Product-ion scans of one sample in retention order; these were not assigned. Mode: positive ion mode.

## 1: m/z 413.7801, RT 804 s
strong (>30%): 339.2200 337.1999 319.1926
medium (5-30%): 125.0016 336.1678 213.9766 341.2279 340.2239 190.9625 163.0193 353.1765 371.7585 184.0779 355.1879

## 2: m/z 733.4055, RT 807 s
strong (>30%): 339.2879 733.4054 184.0738 589.5518 340.2892
medium (5-30%): 392.2912 590.5549 591.5654 136.0768 730.5754 731.5704 159.0920 393.2963 102.0556

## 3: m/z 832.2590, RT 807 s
strong (>30%): 184.0727 829.6840 829.6393 688.4024
medium (5-30%): 688.9087 361.2676 828.6878 829.8256 366.1404 830.6990 830.2512 605.5496 341.3102 832.2525

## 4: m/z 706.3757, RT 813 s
strong (>30%): 184.0732
medium (5-30%): 217.1379 185.0746 704.7921 120.0803 704.5883 703.5726 246.1059 670.1560 215.1385 562.3089 204.0795 637.2448 231.0924

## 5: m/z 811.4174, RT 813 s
strong (>30%): 184.0730
medium (5-30%): 627.5370 608.7236 185.0769 805.0778 703.8505 274.0978 229.1563 746.7517 744.1551 629.5520 674.2985 808.5948 798.3959

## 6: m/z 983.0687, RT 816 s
strong (>30%): 922.0097 923.0117
medium (5-30%): 977.5944 963.5790 858.1713 918.6902 872.0551 912.3132 521.5233 873.4829 598.1310 929.3681 971.4874 979.4938

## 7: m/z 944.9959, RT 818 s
strong (>30%): 769.9210 84.0441 611.7840 593.9579 764.5096 636.7962 641.7377 850.6818 786.7798 130.0504 407.1993 756.2036 764.5743 342.3073

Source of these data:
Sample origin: Homo sapiens
Mass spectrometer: maXis
Run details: extract: ethyl acetate and methanol; material: sputum; clinical group: cystic fibrosis; method: Bruker maXis Impact II, C18 reversed-phase LC-MS/MS
Study: Longitudinal CF Sputum Samples
